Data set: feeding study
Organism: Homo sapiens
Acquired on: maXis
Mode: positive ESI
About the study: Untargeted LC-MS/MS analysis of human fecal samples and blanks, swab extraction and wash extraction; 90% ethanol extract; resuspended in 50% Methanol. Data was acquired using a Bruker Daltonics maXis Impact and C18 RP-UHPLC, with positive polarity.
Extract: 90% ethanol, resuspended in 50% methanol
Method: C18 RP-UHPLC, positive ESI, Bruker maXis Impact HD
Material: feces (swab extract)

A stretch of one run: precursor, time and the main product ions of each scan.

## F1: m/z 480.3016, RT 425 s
{339.286, 999} {308.292, 798} {165.088, 690} {340.287, 337} {237.106, 248} {177.086, 246} {95.083, 244} {123.079, 240} {205.119, 213} {93.070, 202} {163.110, 184} {197.077, 180} {425.339, 180} {207.099, 175}.

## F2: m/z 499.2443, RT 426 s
{184.071, 999} {123.040, 271} {123.078, 237} {104.105, 225} {137.056, 212} {181.079, 186} {237.107, 171} {123.116, 117} {255.117, 107} {195.096, 104} {97.064, 96} {251.123, 87} {193.081, 84} {497.344, 81}.

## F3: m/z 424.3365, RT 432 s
{424.337, 999} {85.027, 813} {144.100, 208} {123.078, 116} {95.085, 109} {147.115, 89} {355.214, 86} {165.089, 79} {237.106, 79} {123.039, 66} {223.090, 65} {146.980, 64} {211.091, 62} {109.063, 58}.

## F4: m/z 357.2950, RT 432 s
{105.032, 999} {163.073, 961} {109.100, 138} {123.078, 110} {121.100, 102} {135.114, 102} {209.077, 80} {139.076, 76} {107.084, 73} {125.093, 73} {123.039, 67} {251.087, 63} {111.080, 62} {97.065, 55}.

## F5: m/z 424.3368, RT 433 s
{424.336, 999} {85.027, 897} {237.108, 188} {123.078, 160} {223.092, 153} {181.079, 140} {337.200, 115} {422.226, 113} {123.039, 111} {107.084, 108} {144.100, 104} {179.067, 97} {165.089, 92} {295.144, 79}.

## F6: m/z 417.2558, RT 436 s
{417.254, 999} {415.304, 354} {137.058, 296} {123.080, 268} {123.041, 246} {315.227, 208} {119.085, 165} {197.079, 141} {181.083, 122} {357.234, 112} {113.058, 110} {151.075, 108} {97.063, 101} {157.014, 101}.

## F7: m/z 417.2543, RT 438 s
{417.255, 999} {255.115, 289} {123.040, 286} {123.079, 276} {415.296, 270} {137.057, 230} {97.064, 197} {315.227, 188} {209.076, 185} {177.087, 175} {119.083, 149} {197.076, 147} {183.062, 138} {107.083, 111}.

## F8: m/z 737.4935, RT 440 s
{737.494, 999} {123.039, 45} {417.254, 31} {137.055, 29} {209.075, 27} {197.076, 25} {341.154, 23} {253.100, 19} {423.230, 18} {295.151, 18} {403.191, 18} {221.113, 17} {211.091, 15} {271.116, 15}.

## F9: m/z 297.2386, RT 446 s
{169.120, 999} {123.079, 342} {95.086, 301} {109.100, 250} {139.110, 230} {295.113, 227} {123.116, 221} {135.116, 221} {81.068, 207} {121.101, 203} {237.105, 200} {109.064, 195} {158.185, 174} {97.064, 164}.

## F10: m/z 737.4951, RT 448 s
{737.495, 999} {123.040, 47} {197.076, 42} {209.078, 37} {195.098, 33} {735.366, 30} {237.108, 29} {123.079, 28} {329.157, 28} {369.188, 27} {193.082, 26} {367.165, 26} {181.084, 24} {137.056, 20}.

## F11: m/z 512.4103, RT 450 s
{133.084, 999} {123.041, 632} {123.077, 559} {209.076, 429} {267.117, 419} {181.082, 346} {237.107, 316} {177.112, 274} {195.097, 263} {339.283, 260} {193.082, 259} {265.100, 255} {205.082, 253} {197.077, 249}.

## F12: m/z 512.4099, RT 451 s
{133.085, 999} {209.077, 990} {123.040, 888} {237.107, 690} {267.115, 586} {179.104, 471} {137.055, 461} {181.085, 461} {177.112, 446} {89.059, 427} {195.097, 419} {123.078, 404} {295.151, 404} {165.049, 400}.

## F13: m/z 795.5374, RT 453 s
{795.537, 999} {197.076, 25} {793.521, 24} {123.041, 24} {209.075, 22} {251.122, 21} {267.118, 18} {223.089, 16} {255.117, 15} {403.187, 15} {137.096, 14} {137.055, 13} {357.228, 13} {193.081, 13}.

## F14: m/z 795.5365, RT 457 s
{795.536, 999} {123.041, 11} {792.587, 7} {195.097, 7} {255.119, 7} {177.112, 6} {267.117, 6} {137.056, 5} {183.060, 5} {133.082, 5}.

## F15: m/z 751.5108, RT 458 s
{751.511, 999} {133.084, 6}.

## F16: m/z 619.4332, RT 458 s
{619.434, 999} {540.004, 18} {477.987, 8}.

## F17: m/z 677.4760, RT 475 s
{677.477, 999} {123.040, 37} {323.144, 29} {181.085, 25} {137.056, 25} {329.154, 24} {123.079, 21} {223.092, 20} {355.282, 19} {197.077, 18} {283.114, 18} {415.186, 16} {675.408, 16} {195.094, 16}.

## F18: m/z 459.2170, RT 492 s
{457.347, 999} {137.057, 196} {123.042, 189} {197.076, 139} {237.110, 108} {121.063, 97} {139.074, 95} {183.062, 92} {209.078, 85} {123.078, 83} {195.098, 77} {165.052, 76} {113.059, 74} {251.125, 74}.

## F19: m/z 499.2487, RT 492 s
{123.040, 999} {237.107, 754} {209.077, 654} {181.082, 590} {255.119, 505} {197.078, 447} {195.097, 408} {267.115, 388} {137.055, 341} {253.108, 322} {309.162, 314} {295.153, 310} {139.072, 279} {223.093, 277}.

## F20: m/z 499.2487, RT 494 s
{123.040, 999} {181.082, 708} {223.094, 611} {255.120, 571} {295.151, 569} {209.077, 563} {123.079, 520} {237.110, 493} {197.077, 490} {267.116, 437} {251.123, 425} {253.138, 398} {195.096, 374} {193.083, 352}.

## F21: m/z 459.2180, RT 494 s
{457.348, 999} {123.042, 381} {255.118, 235} {197.077, 207} {137.057, 203} {181.082, 179} {193.081, 178} {195.100, 129} {237.108, 114} {124.046, 107} {401.299, 105} {235.129, 103} {109.100, 96} {121.061, 93}.

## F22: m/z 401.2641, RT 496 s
{401.264, 999} {123.041, 208} {113.060, 100} {181.080, 98} {197.077, 96} {255.122, 95} {137.057, 88} {109.099, 86} {97.065, 80} {139.076, 76} {209.075, 75} {399.300, 68} {111.080, 65} {183.063, 65}.

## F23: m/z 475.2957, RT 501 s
{251.045, 999} {307.108, 848} {363.170, 768} {364.173, 224} {252.050, 191} {308.111, 183} {255.121, 112} {123.041, 88} {181.084, 85} {97.065, 75} {473.324, 72} {113.060, 67} {419.236, 66} {197.079, 63}.

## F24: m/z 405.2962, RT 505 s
{405.297, 999} {255.119, 276} {123.041, 228} {97.065, 162} {99.042, 154} {197.078, 145} {123.080, 141} {403.279, 122} {183.062, 112} {95.085, 111} {121.060, 108} {139.073, 102} {249.110, 95} {193.082, 92}.

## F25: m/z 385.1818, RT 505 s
{95.085, 999} {81.070, 883} {121.100, 858} {93.069, 707} {109.100, 621} {135.116, 578} {107.084, 556} {91.054, 511} {133.100, 436} {105.069, 398} {255.120, 383} {123.040, 383} {79.055, 341} {123.080, 295}.

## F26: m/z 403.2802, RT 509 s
{403.280, 999} {197.078, 360} {123.042, 337} {97.064, 289} {401.263, 230} {255.120, 222} {139.074, 206} {401.302, 191} {109.065, 144} {123.081, 140} {183.063, 135} {311.295, 130} {101.060, 128} {135.080, 128}.

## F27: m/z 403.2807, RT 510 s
{403.280, 999} {197.078, 95} {123.080, 85} {123.041, 71} {255.117, 68} {137.096, 67} {183.064, 61} {109.101, 57} {137.057, 55} {165.051, 50} {179.065, 42} {195.094, 42} {312.295, 40} {95.086, 39}.

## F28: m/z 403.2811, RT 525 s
{137.059, 999} {177.090, 264} {163.075, 149} {403.283, 100} {255.120, 90} {191.107, 85} {123.040, 85} {197.077, 77} {109.065, 65} {138.061, 60} {121.063, 48} {149.097, 47} {178.093, 43} {123.079, 42}.

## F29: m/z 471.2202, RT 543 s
{469.349, 999} {123.041, 491} {267.118, 251} {181.084, 221} {209.076, 221} {197.082, 216} {137.058, 195} {255.120, 189} {123.081, 179} {221.114, 176} {281.134, 174} {123.117, 172} {469.245, 148} {183.062, 144}.

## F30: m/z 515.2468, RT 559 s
{123.042, 999} {181.084, 624} {197.079, 456} {267.120, 404} {237.111, 394} {513.391, 352} {209.077, 338} {179.067, 330} {183.063, 310} {251.127, 306} {255.119, 303} {121.064, 283} {139.074, 278} {137.057, 272}.
